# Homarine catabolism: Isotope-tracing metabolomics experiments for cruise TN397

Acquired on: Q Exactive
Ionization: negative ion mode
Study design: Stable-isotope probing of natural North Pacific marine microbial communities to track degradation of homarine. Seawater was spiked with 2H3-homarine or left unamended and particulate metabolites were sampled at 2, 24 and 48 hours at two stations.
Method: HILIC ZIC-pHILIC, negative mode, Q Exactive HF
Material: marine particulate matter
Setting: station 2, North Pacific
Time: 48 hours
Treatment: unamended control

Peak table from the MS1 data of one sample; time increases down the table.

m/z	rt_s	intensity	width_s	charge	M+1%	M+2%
119.0162	139	1.2e5	5	-	-	-
88.9870	139	9.2e4	22	-	-	-
97.9632	139	7.5e4	23	-	-	-
288.1569	139	6.4e4	5	-	-	-
113.0234	139	6.3e4	9	-	-	-
187.0975	139	5.9e4	7	-	-	-
128.0345	140	5.8e4	10	-	-	-
196.9230	141	1.6e5	7	-	-	-
289.0933	141	1.6e5	14	-	-	-
134.0463	141	1.4e5	21	-	-	-
97.0086	141	1.2e5	17	-	-	-
115.0027	141	6.8e4	10	-	-	-
228.0698	141	6.4e4	7	-	-	-
251.1042	141	6.3e4	11	-	-	-
120.9369	141	5.0e4	7	-	-	-
217.1193	142	1.3e5	11	-	-	-
136.9392	142	1.1e5	9	-	-	-
152.9856	142	6.6e4	11	-	-	-
117.0448	142	6.2e4	34	-	-	-
123.9503	142	5.4e4	24	-	-	-
95.9751	142	5.3e4	10	-	-	-
226.9516	143	5.0e4	6	-	-	-
65.9974	145	4.3e5	7	-	-	-
138.0664	145	3.1e5	8	-	-	-
76.0029	145	1.7e5	4	-	-	-
184.0623	145	1.0e5	8	-	-	-
148.0621	145	9.9e4	11	-	-	-
150.0301	145	9.6e4	6	-	-	-
139.0505	145	7.5e4	11	-	-	-
156.0560	145	7.4e4	22	-	-	-
164.0459	145	7.2e4	13	-	-	-
112.0395	145	6.6e4	32	-	-	-
115.0292	145	6.6e4	11	-	-	-
95.9511	145	6.6e4	31	-	-	-
101.0346	145	6.4e4	16	-	-	-
203.0935	145	6.3e4	16	-	-	-
142.0403	145	5.8e4	19	-	-	-
188.0573	145	5.1e4	7	-	-	-
187.0732	145	4.7e4	6	-	-	-
61.0175	146	5.5e5	11	-	-	-
131.0355	146	5.1e5	13	-	-	-
66.0085	146	4.5e5	7	-	-	-
122.0350	146	4.0e5	9	-	-	-
107.0240	146	3.9e5	7	-	-	-
90.0087	146	3.3e5	5	-	-	-
93.0084	146	2.8e5	9	-	-	-
108.0193	146	2.4e5	5	-	-	-
84.0192	146	2.0e5	5	-	-	-
110.0431	146	1.6e5	6	-	-	-
104.0244	146	1.2e5	5	-	-	-
138.0301	146	9.4e4	12	-	-	-
137.0460	146	7.6e4	11	-	-	-
151.0617	146	7.4e4	6	-	-	-
100.0030	146	6.2e4	15	-	-	-
178.0617	146	6.2e4	9	-	-	-
143.0351	146	5.6e4	9	-	-	-
169.0515	146	4.6e4	7	-	-	-
126.0300	147	6.0e4	7	-	-	-
158.0716	147	5.3e4	13	-	-	-
110.0237	147	5.2e4	22	-	-	-
61.0368	148	8.5e4	25	-	-	-
61.0361	149	1.3e5	38	-	-	-
61.0271	149	1.1e5	29	-	-	-
174.9369	150	6.7e4	26	-	-	-
228.0698	152	5.8e4	13	-	-	-
121.0591	152	5.2e4	13	-	-	-
61.0018	153	1.6e5	5	-	-	-
90.9703	153	7.1e4	42	-	-	-
154.9978	153	1.0e5	6	-	-	-
127.0027	153	4.9e4	14	-	-	-
114.9350	154	5.8e4	8	-	-	-
214.0806	156	1.0e5	19	-	-	-
93.0003	156	4.8e4	6	-	-	-
85.0032	157	7.0e4	17	-	-	-
107.0491	157	5.0e4	19	-	-	-
61.0431	158	5.5e4	10	-	-	-
122.0350	159	3.6e5	6	-	-	-
174.0667	159	7.6e4	31	-	-	-
138.0301	159	7.3e4	5	-	-	-
117.0449	159	7.2e4	3	-	-	-
204.0887	159	6.2e4	4	-	-	-
95.9511	159	5.0e4	12	-	-	-
114.9351	160	7.1e4	6	-	-	-
61.0175	163	3.8e5	14	-	-	-
114.9353	163	1.3e5	13	-	-	-
116.9335	163	6.0e4	14	-	-	-
155.0356	165	5.2e4	6	-	-	-
61.0092	166	5.1e4	9	-	-	-
127.0027	167	5.3e4	10	-	-	-
123.0191	169	1.0e5	11	-	-	-
125.0712	169	6.3e4	6	-	-	-
128.0345	169	6.3e4	16	-	-	-
99.0554	169	6.2e4	31	-	-	-
154.0613	169	5.9e4	10	-	-	-
147.0304	169	5.6e4	14	-	-	-
182.0124	170	1.8e5	16	-	-	-
143.0352	170	4.4e4	15	-	-	-
76.9869	171	3.5e5	6	-	-	-
161.0826	171	1.5e5	10	-	-	-
61.0270	171	1.1e5	34	-	-	-
213.0737	171	1.0e5	6	-	-	-
76.0029	171	9.6e4	18	-	-	-
141.0007	171	8.4e4	21	-	-	-
176.0824	171	6.3e4	18	-	-	-
157.0115	171	6.0e4	13	-	-	-
203.0935	171	5.9e4	24	-	-	-
119.0354	171	5.9e4	22	-	-	-
93.0277	171	5.8e4	18	-	-	-
146.0464	171	5.8e4	9	-	-	-
227.2016	171	5.7e4	9	-	-	-
96.0444	171	5.6e4	23	-	-	-
146.0546	171	5.3e4	9	-	-	-
124.0589	171	4.6e4	7	-	-	-
131.0355	172	4.9e5	9	-	-	-
122.0350	172	4.5e5	10	-	-	-
138.0665	172	2.6e5	10	-	-	-
144.0559	172	2.0e5	15	-	-	-
173.0827	172	1.9e5	16	-	-	-
161.0462	172	1.4e5	8	-	-	-
148.0621	172	1.2e5	15	-	-	-
204.0888	172	7.9e4	10	-	-	-
84.0444	172	7.9e4	31	-	-	-
115.0292	172	7.7e4	46	-	-	-
213.0889	172	7.6e4	5	-	-	-
138.0301	172	7.3e4	10	-	-	-
196.0626	172	6.7e4	5	-	-	-
201.0777	172	5.3e4	28	-	-	-
191.0935	173	9.4e4	5	-	-	-
100.0030	173	7.3e4	11	-	-	-
149.0825	173	6.7e4	18	-	-	-
126.0299	173	5.3e4	17	-	-	-
123.0294	173	5.1e4	16	-	-	-
129.0297	173	5.0e4	17	-	-	-
221.1545	174	6.1e4	24	-	-	-
61.0168	174	4.4e5	5	-	-	-
80.9157	174	5.5e4	30	-	-	-
206.0464	174	4.5e4	18	-	-	-
61.0360	175	1.3e5	10	-	-	-
126.9520	175	1.0e5	7	-	-	-
114.9351	176	8.9e4	5	-	-	-
217.1194	176	4.7e4	8	-	-	-
133.9909	177	1.1e5	25	-	-	-
222.9698	177	4.6e4	19	-	-	-
90.0087	178	3.5e5	20	-	-	-
93.0083	178	2.8e5	21	-	-	-
172.0622	178	2.3e5	20	-	-	-
133.0591	178	1.4e5	6	-	-	-
146.0352	178	1.4e5	5	-	-	-
213.0893	178	1.3e5	9	-	-	-
142.0402	178	1.0e5	18	-	-	-
158.0465	178	8.3e4	26	-	-	-
137.0460	178	8.1e4	22	-	-	-
164.0459	178	7.5e4	11	-	-	-
117.0448	178	7.5e4	21	-	-	-
187.0734	178	7.2e4	17	-	-	-
241.0835	178	6.8e4	32	-	-	-
188.0574	178	6.8e4	23	-	-	-
228.0888	178	6.5e4	14	-	-	-
155.0355	178	6.5e4	15	-	-	-
199.0735	178	6.3e4	21	-	-	-
123.0298	178	5.8e4	10	-	-	-
134.0590	178	5.8e4	19	-	-	-
227.1048	178	5.8e4	6	-	-	-
159.0303	178	5.7e4	6	-	-	-
239.1066	178	5.6e4	41	-	-	-
196.0626	178	5.0e4	9	-	-	-
231.1351	178	4.5e4	13	-	-	-
196.9104	178	4.5e4	7	-	-	-
121.0591	179	5.8e4	22	-	-	-
82.9599	179	5.3e4	29	-	-	-
146.0544	180	6.2e4	10	-	-	-
311.1690	180	4.7e4	7	-	-	-
80.0243	181	6.5e4	5	-	-	-
85.0032	181	6.0e4	5	-	-	-
128.0345	182	5.4e4	12	-	-	-
122.0350	183	3.4e5	10	-	-	-
68.0243	183	6.2e4	27	-	-	-
201.0891	183	5.3e4	16	-	-	-
158.0717	184	9.1e4	10	-	-	-
85.0396	184	8.2e4	9	-	-	-
94.0036	184	8.1e4	11	-	-	-
100.0030	184	5.0e4	10	-	-	-
99.0077	185	5.3e4	21	-	-	-
93.0003	185	6.6e4	28	-	-	-
311.1692	187	4.8e4	9	-	-	-
136.9394	188	4.5e4	6	-	-	-
114.9353	189	8.4e4	18	-	-	-
61.0014	190	3.7e5	5	-	-	-
206.0466	190	4.8e4	14	-	-	-
238.1278	190	4.7e4	12	-	-	-
174.0666	190	4.7e4	6	-	-	-
61.0368	191	7.9e4	21	-	-	-
95.9750	191	6.3e4	41	-	-	-
61.0175	192	4.4e5	23	-	-	-
94.0368	192	5.9e4	14	-	-	-
117.9277	192	5.1e4	24	-	-	-
226.9402	192	4.8e4	9	-	-	-
112.0142	193	5.6e4	15	-	-	-
146.0464	193	5.1e4	7	-	-	-
96.9837	193	4.8e4	13	-	-	-
